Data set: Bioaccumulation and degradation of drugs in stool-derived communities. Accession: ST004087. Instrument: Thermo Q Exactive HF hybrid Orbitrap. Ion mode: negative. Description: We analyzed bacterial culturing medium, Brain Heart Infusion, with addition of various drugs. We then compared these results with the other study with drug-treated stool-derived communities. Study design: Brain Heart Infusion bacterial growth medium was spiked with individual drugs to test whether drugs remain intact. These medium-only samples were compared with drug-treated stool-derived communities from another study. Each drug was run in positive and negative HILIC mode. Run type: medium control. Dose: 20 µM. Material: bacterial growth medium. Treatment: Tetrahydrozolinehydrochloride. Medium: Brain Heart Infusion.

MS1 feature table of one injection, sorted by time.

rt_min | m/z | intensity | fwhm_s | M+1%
2.39 | 296.099 | 7.4e5 | 3 | -
2.39 | 551.284 | 7.1e5 | 3 | 41
2.39 | 279.135 | 6.6e5 | 3 | -
2.39 | 227.079 | 4.8e5 | 2 | -
2.39 | 201.124 | 4.6e5 | 2 | -
2.39 | 819.427 | 4.2e5 | 3 | 45
2.39 | 283.069 | 3.6e5 | 3 | -
2.39 | 453.236 | 2.9e5 | 3 | -
2.39 | 395.167 | 2.6e5 | 2 | -
2.39 | 324.193 | 2.5e5 | 3 | -
2.39 | 445.169 | 1.4e5 | 2 | -
2.40 | 427.176 | 1.1e6 | 3 | 19
2.40 | 174.040 | 9.5e5 | 5 | 9
2.40 | 356.183 | 5.6e5 | 5 | 14
2.40 | 241.094 | 4.8e5 | 4 | -
2.40 | 399.164 | 4.2e5 | 2 | -
2.40 | 387.150 | 3.3e5 | 2 | 29
2.40 | 298.177 | 2.9e5 | 4 | -
2.40 | 152.048 | 1.7e5 | 2 | -
2.40 | 246.088 | 1.3e5 | 2 | -
2.40 | 534.297 | 4.9e5 | 2 | -
2.40 | 514.325 | 2.9e5 | 3 | -
2.40 | 367.154 | 2.4e5 | 2 | -
2.40 | 264.055 | 1.7e5 | 3 | -
2.40 | 420.235 | 1.5e5 | 2 | -
2.40 | 253.119 | 1.4e5 | 4 | -
2.40 | 525.305 | 1.4e5 | 3 | -
2.40 | 102.055 | 1.3e5 | 2 | -
2.41 | 190.928 | 7.2e5 | 6 | -
2.41 | 226.131 | 6.2e5 | 2 | -
2.41 | 146.938 | 5.1e5 | 6 | -
2.41 | 137.986 | 2.7e5 | 3 | -
2.41 | 272.137 | 1.6e5 | 2 | -
2.41 | 440.252 | 1.6e5 | 8 | -
2.42 | 573.362 | 1.5e6 | 2 | 30
2.42 | 502.325 | 1.2e6 | 2 | -
2.42 | 188.056 | 8.4e5 | 6 | -
2.42 | 417.199 | 4.3e5 | 2 | -
2.42 | 335.183 | 3.6e5 | 2 | -
2.42 | 157.061 | 3.2e5 | 3 | -
2.42 | 100.003 | 1.9e5 | 2 | -
2.42 | 71.544 | 1.6e5 | 3 | -
2.42 | 71.545 | 1.5e5 | 2 | -
2.42 | 242.187 | 1.4e5 | 2 | -
2.42 | 615.337 | 1.3e5 | 2 | -
2.42 | 310.078 | 1.0e6 | 2 | -
2.42 | 219.044 | 8.1e5 | 3 | -
2.42 | 728.346 | 7.5e5 | 2 | 42
2.42 | 633.326 | 4.6e5 | 4 | 33
2.42 | 349.173 | 2.2e5 | 3 | -
2.42 | 251.117 | 1.6e5 | 2 | -
2.42 | 159.029 | 1.6e5 | 6 | -
2.42 | 202.997 | 1.4e5 | 2 | -
2.43 | 387.225 | 8.2e5 | 2 | 22
2.43 | 202.072 | 7.6e5 | 3 | -
2.43 | 241.083 | 3.7e5 | 3 | -
2.43 | 516.250 | 3.2e5 | 2 | -
2.43 | 201.051 | 3.1e5 | 6 | -
2.43 | 447.246 | 2.2e5 | 2 | -
2.43 | 399.108 | 2.2e5 | 2 | -
2.43 | 232.083 | 2.2e5 | 3 | -
2.43 | 326.110 | 2.2e5 | 2 | -
2.43 | 337.126 | 2.1e5 | 3 | -
2.43 | 368.120 | 2.0e5 | 4 | -
2.43 | 126.055 | 2.0e5 | 2 | -
2.43 | 373.173 | 1.5e5 | 3 | -
2.43 | 484.277 | 1.3e5 | 3 | -
2.44 | 328.107 | 1.3e6 | 2 | 15
2.44 | 293.974 | 7.6e5 | 3 | -
2.44 | 146.045 | 7.5e5 | 3 | -
2.44 | 61.987 | 6.9e5 | 2 | -
2.44 | 143.034 | 6.8e5 | 3 | -
2.44 | 301.141 | 6.7e5 | 3 | 11
2.44 | 448.230 | 6.7e5 | 2 | 18
2.44 | 277.119 | 6.7e5 | 3 | 15
2.44 | 355.162 | 6.6e5 | 2 | 18
2.44 | 98.024 | 4.1e5 | 3 | -
2.44 | 176.002 | 3.8e5 | 4 | -
2.44 | 335.073 | 3.6e5 | 2 | -
2.44 | 343.199 | 3.5e5 | 4 | -
2.44 | 369.178 | 3.4e5 | 5 | -
2.44 | 397.020 | 3.4e5 | 2 | -
2.44 | 370.136 | 3.4e5 | 3 | -
2.44 | 274.120 | 2.6e5 | 3 | -
2.44 | 237.099 | 2.4e5 | 2 | -
2.44 | 513.305 | 2.3e5 | 2 | -
2.44 | 243.099 | 2.0e5 | 3 | -
2.44 | 273.109 | 1.9e5 | 2 | -
2.44 | 272.125 | 1.8e5 | 3 | -
2.44 | 836.433 | 1.7e5 | 2 | -
2.44 | 492.257 | 1.6e5 | 2 | -
2.44 | 419.207 | 1.5e5 | 3 | -
2.44 | 232.005 | 1.5e5 | 2 | -
2.44 | 240.099 | 1.5e5 | 2 | -
2.44 | 140.071 | 1.5e5 | 3 | -
2.44 | 185.093 | 1.4e5 | 2 | -
2.44 | 100.039 | 1.4e5 | 3 | -
2.44 | 405.154 | 1.4e5 | 3 | -
2.44 | 387.060 | 1.3e5 | 3 | -
2.44 | 315.120 | 1.2e5 | 3 | -
2.45 | 302.136 | 7.5e5 | 2 | -
2.45 | 259.049 | 6.8e5 | 2 | -
2.45 | 78.985 | 3.6e5 | 2 | -
2.45 | 351.060 | 3.5e5 | 2 | -
2.45 | 429.199 | 3.1e5 | 2 | -
2.45 | 367.105 | 3.0e5 | 3 | -
2.45 | 273.088 | 2.8e5 | 2 | -
2.45 | 219.077 | 2.8e5 | 3 | -
2.45 | 471.283 | 2.5e5 | 2 | -
2.45 | 158.045 | 2.5e5 | 4 | -
2.45 | 218.067 | 2.5e5 | 3 | -
2.45 | 274.093 | 2.4e5 | 3 | -
2.45 | 156.093 | 2.4e5 | 2 | -
2.45 | 442.268 | 2.1e5 | 2 | -
2.45 | 157.025 | 2.0e5 | 2 | -
2.45 | 287.968 | 1.9e5 | 2 | -
2.45 | 260.078 | 1.8e5 | 2 | -
2.45 | 391.139 | 1.8e5 | 2 | -
2.45 | 793.411 | 1.8e5 | 2 | -
2.45 | 345.131 | 1.7e5 | 3 | -
2.45 | 267.010 | 1.6e5 | 8 | -
2.45 | 469.230 | 1.5e5 | 3 | -
2.45 | 334.977 | 1.5e5 | 2 | -
2.45 | 337.089 | 1.5e5 | 2 | -
2.45 | 283.945 | 1.5e5 | 3 | -
2.45 | 301.177 | 1.2e5 | 3 | -
2.45 | 231.098 | 9.7e5 | 3 | -
2.45 | 287.125 | 8.1e5 | 3 | 14
2.45 | 187.072 | 7.5e5 | 3 | -
2.45 | 187.941 | 7.4e5 | 3 | -
2.45 | 756.395 | 7.1e5 | 3 | 42
2.45 | 445.183 | 7.0e5 | 2 | 25
2.45 | 191.019 | 5.8e5 | 3 | -
2.45 | 304.134 | 4.1e5 | 2 | -
2.45 | 232.931 | 3.4e5 | 3 | 23
2.45 | 147.029 | 3.3e5 | 4 | -
2.45 | 257.114 | 2.9e5 | 3 | -
2.45 | 363.178 | 2.8e5 | 4 | -
2.45 | 617.277 | 2.6e5 | 3 | -
2.45 | 243.062 | 2.4e5 | 2 | -
2.45 | 229.937 | 1.8e5 | 3 | -
2.45 | 294.083 | 1.7e5 | 2 | -
2.45 | 284.045 | 1.6e5 | 8 | -
2.45 | 249.019 | 1.5e5 | 3 | -
2.45 | 96.969 | 1.3e5 | 8 | -
2.46 | 366.180 | 6.1e5 | 3 | -
2.46 | 510.267 | 5.0e5 | 3 | 26
2.46 | 368.177 | 2.0e5 | 3 | -
2.46 | 444.196 | 1.4e5 | 3 | -
2.47 | 142.050 | 1.2e6 | 3 | -
2.47 | 117.018 | 1.0e6 | 11 | -
2.47 | 61.987 | 6.8e5 | 2 | -
2.47 | 322.114 | 6.6e5 | 2 | -
2.47 | 272.162 | 4.0e5 | 3 | -
2.47 | 470.262 | 1.8e5 | 3 | -
2.47 | 217.083 | 1.8e5 | 2 | -
2.47 | 272.024 | 1.8e5 | 2 | -
2.47 | 447.225 | 1.3e5 | 3 | -
2.47 | 246.062 | 1.3e5 | 2 | -
2.47 | 365.120 | 9.2e5 | 2 | -
2.47 | 242.052 | 8.9e5 | 4 | -
2.47 | 279.135 | 7.6e5 | 3 | 17
2.47 | 201.957 | 4.7e5 | 2 | -
2.47 | 376.188 | 4.7e5 | 3 | -
2.47 | 177.040 | 4.3e5 | 2 | -
2.47 | 236.093 | 3.5e5 | 2 | -
2.47 | 144.077 | 3.2e5 | 2 | -
2.47 | 284.162 | 3.0e5 | 3 | -
2.47 | 371.230 | 2.5e5 | 4 | -
2.47 | 316.115 | 2.2e5 | 3 | -
2.47 | 501.200 | 2.2e5 | 2 | -
2.47 | 217.036 | 2.2e5 | 4 | -
2.47 | 459.199 | 2.2e5 | 2 | -
2.47 | 409.246 | 2.2e5 | 3 | -
2.47 | 314.136 | 2.1e5 | 4 | -
2.47 | 114.933 | 1.9e5 | 3 | -
2.47 | 425.160 | 1.6e5 | 2 | -
2.47 | 175.024 | 1.4e5 | 3 | -
2.47 | 392.183 | 1.4e5 | 3 | -
2.47 | 373.209 | 1.3e5 | 4 | -
2.48 | 221.093 | 1.5e6 | 3 | 12
2.48 | 393.188 | 9.2e5 | 5 | 23
2.48 | 409.147 | 8.5e5 | 1 | -
2.48 | 305.081 | 5.1e5 | 1 | -
2.48 | 117.928 | 5.0e5 | 2 | -
2.48 | 401.157 | 4.6e5 | 2 | -
2.48 | 245.096 | 4.6e5 | 3 | 12
2.48 | 134.046 | 3.6e5 | 4 | -
2.48 | 88.039 | 3.2e5 | 2 | -
2.48 | 657.326 | 2.8e5 | 3 | 35
2.48 | 333.131 | 2.4e5 | 3 | -
2.48 | 444.247 | 2.3e5 | 2 | -
2.48 | 170.045 | 2.2e5 | 4 | -
2.48 | 260.104 | 2.2e5 | 3 | -
2.48 | 118.924 | 2.0e5 | 2 | -
2.48 | 224.068 | 1.9e5 | 3 | -
2.48 | 134.894 | 1.7e5 | 2 | -
2.48 | 488.273 | 1.6e5 | 2 | -
2.48 | 259.073 | 1.4e5 | 1 | -
2.48 | 141.066 | 1.4e5 | 2 | -
2.48 | 365.135 | 1.3e5 | 2 | -
2.48 | 358.199 | 1.2e5 | 3 | -
2.49 | 297.070 | 3.7e5 | 2 | -
2.49 | 179.099 | 3.5e5 | 2 | -
2.49 | 326.125 | 2.2e5 | 4 | -
2.49 | 98.971 | 1.4e5 | 5 | -
2.49 | 209.066 | 1.3e5 | 3 | -
2.50 | 129.936 | 7.6e5 | 2 | -
2.50 | 99.925 | 7.3e5 | 3 | -
2.50 | 113.006 | 7.2e5 | 2 | -
2.50 | 269.112 | 6.5e5 | 5 | 12
2.50 | 187.022 | 4.7e5 | 3 | -
2.50 | 174.926 | 3.2e5 | 2 | -
2.50 | 252.099 | 2.8e5 | 2 | -
2.50 | 266.088 | 2.6e5 | 3 | -
2.50 | 523.252 | 2.5e5 | 3 | 25
2.50 | 179.011 | 2.0e5 | 6 | -
2.50 | 261.979 | 1.9e5 | 2 | -
2.50 | 281.112 | 1.8e5 | 3 | -
2.51 | 724.874 | 1.5e6 | 3 | 14
2.51 | 690.880 | 5.7e5 | 3 | -
2.51 | 860.849 | 5.5e5 | 3 | -
2.51 | 826.855 | 4.0e5 | 3 | -
2.51 | 622.892 | 2.8e5 | 3 | -
2.51 | 894.843 | 2.2e5 | 3 | -
2.52 | 792.861 | 1.0e6 | 3 | 15
2.52 | 316.041 | 9.5e5 | 2 | 19
2.52 | 267.060 | 8.7e5 | 2 | -
2.52 | 335.047 | 4.7e5 | 2 | -
2.52 | 384.029 | 4.4e5 | 2 | -
2.52 | 102.956 | 2.9e5 | 3 | -
2.52 | 337.100 | 2.7e5 | 4 | -
2.52 | 289.081 | 2.3e5 | 3 | -
2.52 | 452.016 | 2.3e5 | 3 | -
2.52 | 403.035 | 2.0e5 | 2 | -
2.52 | 212.115 | 1.6e5 | 3 | -
2.52 | 725.375 | 1.5e5 | 3 | 131
2.52 | 520.004 | 1.5e5 | 3 | -
2.52 | 248.054 | 1.4e6 | 2 | 11
2.52 | 184.059 | 5.5e5 | 2 | -
2.52 | 758.867 | 4.8e5 | 3 | -
2.52 | 62.240 | 1.5e5 | 3 | -
2.52 | 112.648 | 1.3e5 | 4 | -
2.53 | 84.990 | 1.7e5 | 4 | -
2.53 | 691.381 | 1.6e5 | 3 | -
2.54 | 323.084 | 6.3e5 | 2 | -
2.54 | 391.071 | 3.2e5 | 2 | -
2.54 | 353.094 | 1.9e5 | 2 | -
2.54 | 228.049 | 1.7e5 | 2 | -
2.54 | 766.392 | 1.5e5 | 2 | -
2.54 | 160.061 | 1.5e6 | 4 | -
2.54 | 132.923 | 1.4e6 | 5 | -
2.54 | 101.933 | 9.7e5 | 5 | -
2.54 | 473.208 | 6.4e5 | 4 | 24
2.54 | 299.123 | 5.2e5 | 3 | -
2.54 | 113.925 | 4.8e5 | 5 | -
2.54 | 475.181 | 4.6e5 | 3 | 28
2.54 | 98.938 | 4.1e5 | 7 | -
2.54 | 370.162 | 4.0e5 | 3 | -
2.54 | 285.107 | 3.9e5 | 4 | -
2.54 | 367.110 | 2.4e5 | 2 | -
2.54 | 156.077 | 2.3e5 | 2 | -
2.54 | 495.190 | 2.3e5 | 2 | -
2.54 | 297.070 | 2.2e5 | 3 | -
2.54 | 117.918 | 2.2e5 | 4 | -
2.54 | 215.997 | 2.1e5 | 4 | -
2.54 | 326.135 | 2.0e5 | 3 | -
2.54 | 360.128 | 2.0e5 | 3 | -
2.54 | 400.220 | 1.8e5 | 2 | -
2.54 | 287.068 | 1.6e5 | 2 | -
2.54 | 489.236 | 1.4e5 | 3 | -
2.54 | 378.128 | 1.3e5 | 2 | -
2.55 | 116.920 | 8.4e5 | 7 | -
2.55 | 173.926 | 6.4e5 | 3 | -
2.55 | 145.923 | 5.3e5 | 7 | -
2.55 | 316.188 | 3.9e5 | 3 | -
2.55 | 671.935 | 3.6e5 | 2 | -
2.55 | 223.083 | 3.5e5 | 5 | -
2.55 | 507.240 | 2.7e5 | 3 | -
2.55 | 739.923 | 2.6e5 | 2 | -
2.55 | 102.931 | 2.1e5 | 5 | -
2.55 | 296.135 | 2.0e5 | 2 | -
2.56 | 105.018 | 1.5e6 | 1 | -
2.56 | 399.985 | 1.1e6 | 3 | -
2.56 | 467.972 | 7.1e5 | 3 | 14
2.56 | 535.960 | 4.9e5 | 2 | -
2.56 | 603.948 | 3.8e5 | 2 | -
2.57 | 227.077 | 1.1e6 | 2 | -
2.57 | 272.162 | 3.6e5 | 3 | -
2.57 | 551.010 | 3.1e5 | 2 | -
2.57 | 443.179 | 2.7e5 | 6 | -
2.57 | 95.013 | 2.6e5 | 2 | -
2.57 | 209.066 | 2.5e5 | 2 | -
2.57 | 124.007 | 1.1e6 | 2 | -
2.57 | 506.237 | 1.1e6 | 3 | -
2.57 | 381.188 | 1.1e6 | 2 | -
2.57 | 131.034 | 1.0e6 | 3 | -
2.57 | 411.199 | 9.6e5 | 2 | -
2.57 | 602.284 | 7.2e5 | 3 | 38
2.57 | 356.146 | 6.6e5 | 3 | 21
2.57 | 399.144 | 6.2e5 | 2 | -
2.57 | 347.047 | 6.0e5 | 2 | -
2.57 | 499.205 | 5.3e5 | 3 | 35
2.57 | 415.035 | 5.3e5 | 2 | -
2.57 | 358.199 | 3.9e5 | 3 | -
2.57 | 201.051 | 3.8e5 | 2 | -
2.57 | 393.188 | 3.5e5 | 4 | -
2.57 | 338.133 | 3.2e5 | 2 | -
2.57 | 369.214 | 3.1e5 | 2 | -
2.57 | 114.027 | 2.9e5 | 4 | -
2.57 | 349.125 | 2.9e5 | 2 | -
2.57 | 569.258 | 2.8e5 | 3 | -
2.57 | 171.040 | 2.4e5 | 2 | -
2.57 | 314.172 | 2.4e5 | 3 | -
2.57 | 512.273 | 1.9e5 | 3 | -
2.57 | 312.119 | 1.5e5 | 3 | -
2.58 | 385.210 | 1.2e6 | 2 | -
2.58 | 77.024 | 1.1e6 | 1 | -
2.58 | 77.026 | 1.1e6 | 1 | -
2.58 | 338.109 | 9.8e5 | 1 | -
2.58 | 185.056 | 8.0e5 | 2 | -
2.58 | 132.029 | 7.8e5 | 2 | -
2.58 | 284.162 | 7.7e5 | 3 | -
2.58 | 129.032 | 6.8e5 | 2 | -
2.58 | 170.045 | 6.5e5 | 2 | -
2.58 | 173.056 | 5.4e5 | 2 | -
2.58 | 128.442 | 5.1e5 | 1 | -
2.58 | 127.628 | 5.1e5 | 1 | -
2.58 | 114.055 | 4.2e5 | 4 | -
2.58 | 202.108 | 4.2e5 | 2 | -
2.58 | 430.085 | 3.1e5 | 1 | -
2.58 | 284.045 | 3.1e5 | 2 | -
2.58 | 167.020 | 2.5e5 | 2 | -
2.58 | 217.083 | 2.4e5 | 2 | -
2.58 | 341.183 | 2.4e5 | 7 | -
2.58 | 327.168 | 1.9e5 | 6 | -
2.58 | 184.072 | 1.7e5 | 2 | -
2.58 | 287.034 | 1.7e5 | 1 | -
2.58 | 259.093 | 1.4e5 | 3 | -
2.59 | 87.008 | 1.5e6 | 3 | -
2.59 | 182.996 | 1.5e6 | 2 | -
2.59 | 328.115 | 1.5e6 | 2 | -
2.59 | 344.183 | 1.4e6 | 2 | -
2.59 | 188.056 | 1.3e6 | 2 | -
2.59 | 251.104 | 1.2e6 | 2 | 18
2.59 | 293.115 | 1.1e6 | 2 | 23
2.59 | 249.091 | 1.1e6 | 2 | -
2.59 | 216.051 | 9.9e5 | 2 | -
2.59 | 115.003 | 9.8e5 | 3 | -
2.59 | 144.030 | 8.6e5 | 2 | -
2.59 | 217.030 | 8.4e5 | 2 | -
2.59 | 346.162 | 7.9e5 | 2 | -
2.59 | 332.183 | 6.0e5 | 3 | -
2.59 | 331.171 | 4.9e5 | 2 | -
2.59 | 204.051 | 4.7e5 | 5 | -
2.59 | 176.056 | 4.3e5 | 2 | -
2.59 | 218.067 | 4.3e5 | 1 | -
2.59 | 416.131 | 4.2e5 | 2 | -
2.59 | 126.019 | 4.0e5 | 2 | -
2.59 | 242.078 | 3.8e5 | 4 | -
2.59 | 327.131 | 3.4e5 | 4 | -
2.59 | 246.062 | 3.1e5 | 5 | -
2.59 | 117.928 | 2.9e5 | 2 | -
2.59 | 207.051 | 2.8e5 | 5 | -
2.59 | 262.093 | 2.5e5 | 4 | -
2.59 | 352.150 | 2.5e5 | 4 | -
2.59 | 682.379 | 1.5e6 | 2 | 34
2.59 | 301.152 | 1.4e6 | 2 | -
2.59 | 440.252 | 1.4e6 | 2 | 27
2.59 | 177.040 | 1.3e6 | 4 | -
2.59 | 129.019 | 1.3e6 | 2 | -
2.59 | 85.028 | 1.1e6 | 2 | -
2.59 | 186.040 | 9.9e5 | 2 | -
2.59 | 354.131 | 9.4e5 | 2 | -
2.59 | 583.311 | 7.8e5 | 2 | 28
2.59 | 112.011 | 6.4e5 | 2 | -
2.59 | 470.190 | 5.4e5 | 2 | -
2.59 | 280.989 | 4.5e5 | 2 | -
2.59 | 259.007 | 3.6e5 | 2 | -
2.59 | 439.220 | 3.6e5 | 2 | -
2.59 | 213.001 | 2.8e5 | 2 | -
2.59 | 217.113 | 2.8e5 | 3 | -
2.59 | 110.987 | 2.5e5 | 2 | -
2.59 | 222.077 | 1.7e5 | 5 | -
2.60 | 205.065 | 9.3e5 | 2 | -
2.60 | 275.089 | 4.5e5 | 2 | -
2.60 | 264.110 | 4.2e5 | 3 | -
2.60 | 327.118 | 3.5e5 | 3 | -
2.60 | 405.029 | 2.4e5 | 2 | -
2.60 | 115.039 | 1.9e5 | 2 | -
2.60 | 99.008 | 1.9e5 | 6 | -
2.61 | 640.332 | 1.4e6 | 2 | -
2.61 | 666.347 | 1.2e6 | 2 | 29
2.61 | 353.157 | 6.8e5 | 2 | -
2.61 | 228.062 | 6.1e5 | 2 | -
2.61 | 292.130 | 5.7e5 | 2 | -
2.61 | 435.200 | 5.1e5 | 2 | -
2.61 | 774.333 | 5.0e5 | 2 | -
2.61 | 704.310 | 4.8e5 | 3 | 58
2.61 | 132.066 | 3.5e5 | 2 | -
